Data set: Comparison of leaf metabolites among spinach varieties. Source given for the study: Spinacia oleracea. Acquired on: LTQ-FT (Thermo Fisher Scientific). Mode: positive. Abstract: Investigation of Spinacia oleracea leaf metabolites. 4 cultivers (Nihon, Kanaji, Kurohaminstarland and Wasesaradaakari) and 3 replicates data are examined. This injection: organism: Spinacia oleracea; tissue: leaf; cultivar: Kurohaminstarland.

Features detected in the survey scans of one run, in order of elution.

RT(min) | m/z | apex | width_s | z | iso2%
18.30 | 811.381 | 6.5e3 | 18 | - | -
18.33 | 671.181 | 3.3e4 | 10 | - | -
18.33 | 142.097 | 1.9e4 | 14 | - | -
18.33 | 394.307 | 1.0e4 | 16 | - | -
18.33 | 406.155 | 5.9e3 | 14 | - | -
18.37 | 266.232 | 3.6e4 | 24 | - | -
18.37 | 340.829 | 3.1e4 | 10 | - | -
18.37 | 376.034 | 2.8e4 | 19 | - | -
18.37 | 391.284 | 1.2e4 | 19 | - | -
18.41 | 377.041 | 3.1e4 | 18 | - | -
18.41 | 198.185 | 1.4e4 | 23 | - | -
18.41 | 810.880 | 1.3e4 | 343 | - | -
18.47 | 540.612 | 3.1e4 | 104 | - | -
18.47 | 951.260 | 2.1e4 | 12 | - | -
18.51 | 469.353 | 1.5e4 | 45 | - | -
18.54 | 1119.725 | 1.9e4 | 23 | - | -
18.54 | 331.819 | 9.5e3 | 9 | - | -
18.57 | 236.184 | 2.7e4 | 26 | - | -
18.57 | 379.038 | 2.2e4 | 20 | - | -
18.63 | 521.186 | 3.1e4 | 9 | - | -
18.63 | 142.097 | 1.7e4 | 7 | - | -
18.66 | 582.275 | 3.9e4 | 12 | - | -
18.66 | 359.747 | 1.9e4 | 26 | - | -
18.66 | 269.810 | 1.8e4 | 23 | - | -
18.69 | 782.792 | 5.1e4 | 9 | 2 | -
18.69 | 783.043 | 3.8e4 | 9 | - | -
18.69 | 792.529 | 3.5e4 | 9 | - | -
18.69 | 539.623 | 2.2e4 | 14 | - | -
18.69 | 539.614 | 2.1e4 | 23 | - | -
18.69 | 609.264 | 1.3e4 | 38 | - | -
18.69 | 394.293 | 6.8e3 | 20 | - | -
18.74 | 142.097 | 2.3e4 | 27 | - | -
18.74 | 378.040 | 1.2e4 | 19 | - | -
18.77 | 563.233 | 4.7e4 | 12 | - | -
18.77 | 266.232 | 4.4e4 | 23 | - | -
18.77 | 712.302 | 3.9e4 | 7 | - | -
18.77 | 612.208 | 1.5e4 | 42 | - | -
18.77 | 382.029 | 8.7e3 | 28 | - | -
18.80 | 378.031 | 1.7e4 | 14 | - | -
18.83 | 521.201 | 2.8e4 | 13 | - | -
18.93 | 995.266 | 4.4e4 | 9 | - | -
18.93 | 540.612 | 3.5e4 | 18 | 3 | -
18.93 | 609.217 | 3.4e4 | 11 | 1 | -
18.93 | 236.184 | 3.1e4 | 11 | - | -
18.93 | 788.297 | 1.7e4 | 9 | - | -
18.98 | 377.041 | 4.1e4 | 47 | - | -
18.98 | 491.176 | 3.1e4 | 13 | - | -
18.98 | 1007.045 | 2.3e4 | 9 | - | -
18.98 | 714.250 | 1.6e4 | 9 | - | -
18.98 | 670.365 | 1.6e4 | 11 | - | -
19.01 | 536.197 | 5.3e4 | 15 | 1 | -
19.01 | 391.284 | 1.3e4 | 19 | - | -
19.01 | 207.159 | 7.6e3 | 15 | - | -
19.05 | 810.880 | 1.4e4 | 27 | - | -
19.08 | 357.118 | 5.6e4 | 9 | - | -
19.08 | 1020.325 | 5.1e4 | 9 | - | -
19.08 | 1192.769 | 4.7e4 | 6 | - | -
19.08 | 1025.053 | 3.9e4 | 8 | 3 | -
19.14 | 394.599 | 5.4e4 | 9 | - | -
19.14 | 808.683 | 4.1e4 | 9 | 2 | -
19.14 | 394.609 | 3.9e4 | 9 | - | -
19.14 | 434.594 | 2.7e4 | 9 | - | -
19.14 | 610.211 | 7.6e3 | 26 | - | -
19.23 | 989.040 | 5.0e4 | 6 | - | -
19.23 | 142.097 | 1.8e4 | 15 | - | -
19.29 | 1006.361 | 5.0e4 | 6 | - | -
19.29 | 1001.275 | 3.4e4 | 18 | - | -
19.29 | 269.810 | 3.1e4 | 8 | - | -
19.29 | 269.813 | 3.1e4 | 8 | - | -
19.29 | 461.165 | 2.9e4 | 10 | - | -
19.29 | 982.579 | 1.2e4 | 19 | - | -
19.35 | 142.097 | 3.7e4 | 37 | - | -
19.41 | 236.091 | 5.4e4 | 10 | - | -
19.44 | 357.118 | 5.5e4 | 6 | - | -
19.44 | 195.065 | 5.5e4 | 12 | - | -
19.44 | 610.211 | 1.3e4 | 16 | - | -
19.51 | 380.032 | 5.6e4 | 36 | - | -
19.55 | 497.311 | 3.0e4 | 14 | - | -
19.55 | 641.219 | 2.5e4 | 9 | - | -
19.58 | 706.636 | 3.1e4 | 12 | - | -
19.58 | 411.128 | 2.0e4 | 9 | - | -
19.58 | 446.166 | 1.9e4 | 12 | - | -
19.64 | 142.097 | 2.1e4 | 12 | - | -
19.64 | 647.749 | 1.4e4 | 14 | - | -
19.64 | 810.881 | 1.0e4 | 45 | - | -
19.67 | 266.232 | 4.5e4 | 27 | - | -
19.67 | 377.041 | 3.9e4 | 56 | - | -
19.67 | 1127.307 | 2.1e4 | 8 | - | -
19.67 | 706.725 | 2.0e4 | 14 | - | -
19.67 | 381.035 | 1.5e4 | 22 | - | -
19.67 | 657.166 | 1.5e4 | 9 | - | -
19.67 | 706.451 | 1.2e4 | 19 | - | -
19.67 | 810.433 | 8.0e3 | 31 | - | -
19.71 | 575.233 | 2.2e4 | 8 | - | -
19.74 | 519.243 | 5.6e4 | 8 | - | -
19.74 | 142.097 | 1.8e4 | 6 | - | -
19.74 | 541.281 | 8.6e3 | 15 | - | -
19.78 | 236.184 | 3.3e4 | 47 | - | -
19.78 | 982.364 | 2.5e4 | 7 | 3 | -
19.78 | 811.919 | 2.0e4 | 20 | - | -
19.78 | 469.353 | 1.8e4 | 38 | - | -
19.78 | 608.153 | 1.5e4 | 11 | - | -
19.78 | 810.378 | 1.4e4 | 31 | - | -
19.78 | 378.043 | 8.1e3 | 34 | - | -
19.81 | 521.259 | 3.9e4 | 9 | - | -
19.86 | 714.370 | 2.7e4 | 14 | - | -
19.86 | 906.838 | 1.8e4 | 9 | - | -
19.89 | 1141.325 | 2.8e4 | 18 | - | -
19.93 | 714.471 | 3.7e4 | 8 | - | -
19.93 | 649.428 | 2.1e4 | 8 | - | -
19.93 | 649.702 | 1.9e4 | 12 | - | -
20.00 | 589.191 | 3.5e4 | 11 | - | -
20.00 | 441.602 | 3.4e4 | 11 | - | -
20.04 | 401.621 | 5.1e4 | 9 | - | -
20.04 | 431.191 | 3.9e4 | 11 | - | -
20.04 | 142.097 | 2.2e4 | 22 | - | -
20.04 | 402.108 | 2.1e4 | 9 | - | -
20.04 | 820.251 | 2.0e4 | 11 | - | -
20.04 | 347.076 | 1.4e4 | 11 | - | -
20.04 | 267.734 | 1.4e4 | 9 | - | -
20.09 | 536.270 | 3.2e4 | 11 | - | -
20.09 | 803.295 | 2.0e4 | 20 | - | -
20.12 | 402.118 | 1.7e4 | 9 | - | -
20.12 | 1102.699 | 1.7e4 | 78 | - | -
20.15 | 328.584 | 5.8e4 | 6 | - | -
20.15 | 328.589 | 1.7e4 | 6 | - | -
20.25 | 1142.329 | 1.7e4 | 32 | - | -
20.25 | 610.254 | 6.0e3 | 14 | - | -
20.31 | 625.358 | 3.1e4 | 10 | - | -
20.31 | 983.032 | 2.9e4 | 10 | - | -
20.31 | 394.314 | 1.1e4 | 16 | - | -
20.31 | 623.197 | 9.9e3 | 10 | - | -
20.34 | 607.183 | 6.0e3 | 16 | - | -
20.38 | 670.291 | 3.9e4 | 11 | - | -
20.38 | 810.398 | 1.2e4 | 25 | - | -
20.38 | 810.934 | 6.8e3 | 23 | - | -
20.41 | 786.281 | 4.9e4 | 12 | - | -
20.41 | 484.184 | 4.2e4 | 14 | - | -
20.41 | 425.092 | 3.0e4 | 14 | - | -
20.45 | 462.160 | 3.2e4 | 12 | - | -
20.45 | 493.316 | 2.2e4 | 16 | - | -
20.49 | 266.232 | 4.4e4 | 25 | - | -
20.49 | 1118.722 | 2.6e4 | 35 | 1 | -
20.49 | 591.170 | 1.3e4 | 18 | - | -
20.49 | 382.029 | 1.1e4 | 38 | - | -
20.49 | 950.328 | 7.5e3 | 11 | - | -
20.54 | 380.032 | 5.8e4 | 18 | - | -
20.54 | 656.218 | 2.5e4 | 23 | 1 | -
20.61 | 995.266 | 5.4e4 | 13 | 1 | -
20.61 | 519.243 | 4.3e4 | 10 | - | -
20.61 | 769.276 | 3.2e4 | 10 | - | -
20.61 | 236.184 | 2.8e4 | 23 | - | -
20.61 | 833.235 | 2.3e4 | 8 | - | -
20.64 | 536.270 | 4.3e4 | 10 | 1 | -
20.64 | 142.097 | 2.6e4 | 53 | - | -
20.67 | 266.233 | 3.2e4 | 21 | - | -
20.67 | 593.244 | 2.7e4 | 9 | - | -
20.67 | 610.270 | 2.4e4 | 7 | - | -
20.67 | 671.364 | 2.1e4 | 24 | - | -
20.67 | 501.233 | 1.4e4 | 10 | - | -
20.76 | 974.702 | 2.9e4 | 7 | - | -
20.76 | 1273.307 | 2.0e4 | 11 | - | -
20.79 | 1009.283 | 5.5e4 | 11 | 1 | -
20.79 | 471.150 | 2.8e4 | 9 | - | -
20.79 | 1298.567 | 2.0e4 | 16 | - | -
20.87 | 509.092 | 4.4e4 | 12 | - | -
20.87 | 1003.404 | 3.4e4 | 9 | - | -
20.90 | 266.232 | 4.0e4 | 14 | - | -
20.90 | 711.358 | 2.8e4 | 10 | - | -
20.94 | 425.092 | 4.7e4 | 12 | - | -
20.94 | 518.186 | 3.5e4 | 10 | - | -
20.94 | 236.184 | 3.2e4 | 24 | - | -
20.94 | 765.223 | 2.2e4 | 10 | - | -
20.94 | 655.198 | 1.3e4 | 10 | - | -
20.94 | 810.379 | 1.1e4 | 75 | - | -
20.99 | 668.276 | 4.2e4 | 10 | - | -
20.99 | 540.947 | 2.4e4 | 23 | - | -
21.03 | 218.102 | 2.3e4 | 12 | - | -
21.03 | 394.303 | 1.3e4 | 24 | - | -
21.06 | 1009.283 | 3.6e4 | 8 | 1 | -
21.06 | 235.182 | 1.6e4 | 40 | - | -
21.06 | 143.118 | 9.7e3 | 39 | - | -
21.10 | 627.155 | 4.9e4 | 8 | - | -
21.10 | 649.234 | 4.0e4 | 17 | - | -
21.10 | 1059.491 | 1.8e4 | 8 | - | -
21.10 | 803.225 | 5.9e3 | 16 | - | -
21.13 | 377.041 | 4.1e4 | 58 | 1 | -
21.13 | 266.232 | 4.0e4 | 14 | - | -
21.13 | 1110.427 | 2.5e4 | 13 | - | -
21.13 | 656.219 | 2.1e4 | 12 | - | -
21.13 | 188.019 | 7.2e3 | 9 | - | -
21.26 | 872.283 | 2.6e4 | 9 | - | -
21.26 | 1110.285 | 1.4e4 | 9 | - | -
21.29 | 295.092 | 4.5e4 | 8 | - | -
21.32 | 375.581 | 2.4e4 | 11 | - | -
21.35 | 1358.387 | 5.3e4 | 7 | - | -
21.35 | 335.595 | 5.1e4 | 7 | 2 | -
21.35 | 335.598 | 5.0e4 | 7 | 2 | -
21.35 | 335.587 | 4.9e4 | 10 | - | -
21.38 | 671.137 | 5.6e4 | 10 | - | -
21.38 | 1319.412 | 3.8e4 | 10 | - | -
21.41 | 1291.902 | 4.1e4 | 12 | 3 | -
21.41 | 969.725 | 2.9e4 | 10 | - | -
21.41 | 611.287 | 2.4e4 | 45 | - | -
21.41 | 394.310 | 2.3e4 | 31 | - | -
21.45 | 610.271 | 4.5e4 | 6 | - | -
21.45 | 142.097 | 3.3e4 | 21 | - | -
21.45 | 198.185 | 1.7e4 | 16 | - | -
21.45 | 378.026 | 1.1e4 | 45 | - | -
21.48 | 1029.766 | 5.1e4 | 10 | - | -
21.48 | 1235.317 | 4.1e4 | 8 | - | -
21.55 | 937.369 | 3.5e4 | 6 | - | -
21.58 | 469.354 | 1.6e4 | 17 | - | -
21.58 | 609.264 | 1.3e4 | 8 | - | -
21.58 | 609.300 | 1.2e4 | 10 | - | -
21.61 | 926.116 | 5.6e4 | 9 | - | -
21.64 | 142.097 | 3.2e4 | 21 | - | -
21.64 | 637.211 | 2.3e4 | 10 | - | -
21.69 | 519.207 | 4.2e4 | 8 | - | -
21.72 | 347.221 | 3.7e4 | 9 | - | -
21.75 | 482.326 | 4.0e4 | 16 | - | -
21.75 | 445.305 | 2.1e4 | 7 | - | -
21.78 | 631.223 | 3.5e4 | 9 | - | -
21.78 | 321.675 | 2.4e4 | 7 | - | -
21.81 | 966.288 | 4.5e4 | 9 | 1 | -
21.81 | 950.289 | 3.8e4 | 12 | - | -
21.81 | 949.171 | 2.6e4 | 7 | - | -
21.92 | 649.234 | 4.5e4 | 12 | - | -
21.92 | 811.918 | 2.2e4 | 45 | - | -
21.92 | 224.186 | 1.7e4 | 95 | - | -
21.92 | 609.299 | 8.1e3 | 22 | - | -
21.96 | 451.163 | 5.2e4 | 12 | - | -
21.96 | 266.232 | 4.6e4 | 21 | - | -
21.96 | 1069.341 | 2.7e4 | 12 | - | -
21.96 | 609.264 | 1.5e4 | 32 | - | -
22.00 | 236.184 | 3.2e4 | 32 | - | -
22.00 | 501.124 | 2.3e4 | 9 | - | -
22.00 | 1119.727 | 1.7e4 | 19 | - | -
22.03 | 489.622 | 5.1e4 | 9 | - | -
22.03 | 489.637 | 4.9e4 | 9 | 2 | -
22.03 | 529.626 | 4.8e4 | 11 | 2 | -
22.03 | 142.097 | 2.7e4 | 19 | - | -
22.03 | 509.112 | 2.1e4 | 12 | - | -
22.03 | 489.649 | 1.9e4 | 16 | - | -
22.07 | 979.324 | 3.6e4 | 9 | 1 | -
22.07 | 491.300 | 2.3e4 | 35 | - | -
22.07 | 249.206 | 2.2e4 | 91 | - | -
22.11 | 810.433 | 1.0e4 | 33 | - | -
22.15 | 695.363 | 3.1e4 | 10 | - | -
22.15 | 224.185 | 1.5e4 | 10 | - | -
22.19 | 520.275 | 5.6e4 | 8 | - | -
22.19 | 181.122 | 3.5e4 | 5 | - | -
22.19 | 252.086 | 3.3e4 | 5 | - | -
22.19 | 609.362 | 2.5e4 | 8 | - | -
22.19 | 235.182 | 1.4e4 | 21 | - | -
22.19 | 378.029 | 1.4e4 | 30 | - | -
22.22 | 142.097 | 2.7e4 | 19 | - | -
22.22 | 429.175 | 2.4e4 | 7 | - | -
22.22 | 685.160 | 2.3e4 | 9 | - | -
22.24 | 536.212 | 3.7e4 | 9 | - | -
22.24 | 641.171 | 3.6e4 | 7 | - | -
22.24 | 198.185 | 1.5e4 | 41 | - | -
22.24 | 671.180 | 8.7e3 | 14 | - | -
22.24 | 609.203 | 6.4e3 | 19 | - | -
22.28 | 377.041 | 3.5e4 | 14 | - | -
22.28 | 626.243 | 1.3e4 | 7 | - | -
22.28 | 380.023 | 5.6e3 | 14 | - | -
22.31 | 609.217 | 3.9e4 | 12 | - | -
22.31 | 935.245 | 2.4e4 | 9 | - | -
22.31 | 509.310 | 1.0e4 | 11 | - | -
22.31 | 804.190 | 9.5e3 | 11 | - | -
22.39 | 965.256 | 5.3e4 | 9 | - | -
22.42 | 699.176 | 4.6e4 | 9 | - | -
22.42 | 949.907 | 2.2e4 | 6 | - | -
22.45 | 787.410 | 3.3e4 | 8 | - | -
22.49 | 650.265 | 4.2e4 | 8 | - | -
22.49 | 619.202 | 2.9e4 | 8 | - | -
22.49 | 425.092 | 2.7e4 | 8 | - | -
22.49 | 694.160 | 1.2e4 | 24 | - | -
22.49 | 188.019 | 9.2e3 | 21 | - | -
22.53 | 633.238 | 3.6e4 | 16 | 1 | -
22.53 | 701.395 | 2.3e4 | 12 | - | -
22.56 | 266.232 | 4.4e4 | 46 | - | -
22.56 | 235.182 | 1.0e4 | 10 | - | -
22.61 | 677.134 | 2.7e4 | 18 | - | -
22.61 | 519.207 | 1.5e4 | 15 | - | -
22.65 | 546.131 | 3.5e4 | 9 | - | -
22.65 | 501.211 | 1.6e4 | 9 | - | -
22.65 | 324.207 | 9.2e3 | 26 | - | -
22.68 | 376.033 | 2.8e4 | 12 | - | -
22.68 | 391.284 | 1.1e4 | 75 | - | -
22.68 | 376.045 | 5.9e3 | 19 | - | -
22.72 | 294.596 | 2.5e4 | 12 | - | -
22.77 | 827.406 | 4.6e4 | 12 | 1 | -
22.77 | 1119.520 | 3.7e4 | 10 | - | -
22.77 | 973.463 | 3.0e4 | 8 | - | -
22.77 | 142.097 | 2.7e4 | 32 | - | -
22.77 | 1282.498 | 1.2e4 | 10 | - | -
22.80 | 751.389 | 4.1e4 | 11 | - | -
22.80 | 680.777 | 3.7e4 | 10 | 2 | -
22.80 | 236.184 | 3.4e4 | 50 | - | -
22.80 | 677.353 | 2.1e4 | 10 | - | -
22.80 | 987.479 | 1.5e4 | 10 | - | -
22.84 | 224.185 | 1.5e4 | 63 | - | -
22.88 | 839.370 | 1.9e4 | 12 | - | -
22.88 | 665.389 | 1.7e4 | 14 | - | -
22.88 | 639.239 | 1.5e4 | 9 | - | -
22.91 | 622.212 | 4.8e4 | 17 | 1 | -
22.91 | 810.378 | 1.4e4 | 35 | - | -
22.91 | 541.281 | 1.0e4 | 11 | - | -
22.95 | 394.333 | 8.7e3 | 9 | - | -
23.00 | 811.418 | 5.6e4 | 56 | - | -
23.00 | 469.353 | 1.8e4 | 29 | - | -
23.03 | 377.041 | 4.5e4 | 45 | - | -
23.03 | 188.019 | 1.1e4 | 28 | - | -
23.03 | 611.232 | 8.8e3 | 16 | - | -
23.07 | 540.946 | 2.7e4 | 60 | - | -
23.11 | 696.366 | 4.2e4 | 23 | - | -
23.11 | 379.038 | 3.1e4 | 42 | - | -
23.11 | 1120.023 | 3.0e4 | 15 | - | -
23.11 | 677.353 | 2.9e4 | 17 | - | -
23.11 | 347.076 | 7.8e3 | 15 | - | -
23.14 | 269.138 | 4.4e4 | 13 | - | -
23.14 | 592.202 | 4.1e4 | 11 | - | -
23.14 | 509.128 | 4.1e4 | 9 | - | -
23.18 | 695.291 | 2.4e4 | 11 | - | -
23.18 | 142.097 | 2.3e4 | 25 | - | -
23.18 | 787.395 | 2.1e4 | 11 | - | -
23.18 | 376.030 | 1.8e4 | 145 | - | -
23.18 | 633.238 | 1.8e4 | 9 | - | -
23.18 | 1155.281 | 1.3e4 | 18 | - | -
23.23 | 521.092 | 3.7e4 | 9 | - | -
23.23 | 665.389 | 1.8e4 | 20 | - | -
23.26 | 1268.589 | 5.6e4 | 8 | - | -
23.26 | 308.124 | 5.0e4 | 9 | - | -
23.26 | 581.187 | 3.5e4 | 13 | - | -
23.26 | 763.291 | 2.7e4 | 8 | - | -
23.26 | 987.479 | 2.6e4 | 17 | 1 | -
23.26 | 394.321 | 1.6e4 | 17 | - | -
23.26 | 697.370 | 1.2e4 | 15 | - | -
23.29 | 841.422 | 3.8e4 | 13 | 1 | -
23.29 | 933.454 | 2.0e4 | 10 | - | -
23.29 | 382.029 | 1.4e4 | 57 | - | -
23.29 | 678.355 | 1.2e4 | 17 | - | -
23.33 | 291.096 | 5.0e4 | 20 | - | -
23.33 | 291.092 | 2.2e4 | 15 | - | -
23.33 | 610.211 | 1.1e4 | 42 | - | -
23.36 | 1177.490 | 2.8e4 | 32 | - | -
23.36 | 899.371 | 1.6e4 | 10 | - | -
23.44 | 266.232 | 4.9e4 | 17 | - | -
23.44 | 839.334 | 2.8e4 | 11 | - | -
23.44 | 142.097 | 2.3e4 | 15 | - | -
23.44 | 269.138 | 1.8e4 | 9 | - | -
23.48 | 855.401 | 5.3e4 | 11 | 1 | -
23.48 | 540.612 | 3.6e4 | 27 | - | -
23.48 | 837.390 | 3.2e4 | 6 | - | -
23.48 | 1118.721 | 2.6e4 | 65 | - | -
23.48 | 448.217 | 2.5e4 | 9 | - | -
23.48 | 224.185 | 2.1e4 | 31 | - | -
23.48 | 249.206 | 1.6e4 | 36 | - | -
23.48 | 810.880 | 1.1e4 | 19 | - | -
23.51 | 609.264 | 1.3e4 | 31 | 1 | -
23.51 | 626.244 | 1.2e4 | 14 | - | -
23.51 | 610.220 | 9.1e3 | 16 | - | -
23.55 | 377.041 | 4.1e4 | 40 | - | -
23.55 | 142.097 | 2.5e4 | 16 | - | -
23.55 | 378.030 | 2.0e4 | 44 | - | -
23.55 | 695.291 | 1.7e4 | 11 | - | -
23.58 | 423.609 | 3.2e4 | 9 | - | -
23.62 | 423.604 | 3.9e4 | 11 | - | -
23.62 | 236.184 | 3.6e4 | 33 | - | -
23.62 | 609.217 | 3.5e4 | 19 | - | -
23.62 | 423.620 | 2.1e4 | 13 | - | -
23.62 | 423.625 | 1.9e4 | 9 | - | -
23.67 | 493.316 | 4.6e4 | 9 | - | -
23.67 | 379.038 | 3.0e4 | 24 | - | -
23.70 | 693.276 | 5.4e4 | 11 | 1 | -
23.70 | 266.232 | 3.5e4 | 13 | - | -
23.70 | 987.442 | 1.5e4 | 8 | - | -
23.74 | 980.449 | 1.9e4 | 36 | 2 | -
23.74 | 250.552 | 1.4e4 | 33 | - | -
23.74 | 235.182 | 1.0e4 | 11 | - | -
23.77 | 979.446 | 3.5e4 | 17 | 2 | -
23.77 | 788.275 | 2.2e4 | 10 | - | -
23.77 | 653.634 | 1.3e4 | 31 | - | -
23.80 | 339.071 | 3.3e4 | 17 | - | -
23.80 | 236.184 | 2.8e4 | 19 | - | -
23.80 | 509.115 | 8.3e3 | 13 | - | -
23.80 | 380.023 | 7.0e3 | 86 | - | -
23.83 | 762.296 | 3.9e4 | 9 | - | -
23.83 | 865.097 | 4.3e3 | 11 | - | -
23.88 | 377.041 | 4.8e4 | 9 | - | -
23.88 | 865.140 | 4.3e4 | 20 | 2 | -
23.88 | 527.577 | 1.9e4 | 21 | - | -
23.92 | 485.107 | 4.4e4 | 18 | - | -
23.92 | 1034.172 | 3.2e4 | 18 | 2 | -
23.92 | 537.123 | 3.0e4 | 8 | - | -
23.92 | 356.097 | 2.5e4 | 17 | - | -
23.92 | 1148.476 | 1.6e4 | 24 | - | -
23.92 | 815.275 | 1.5e4 | 21 | - | -
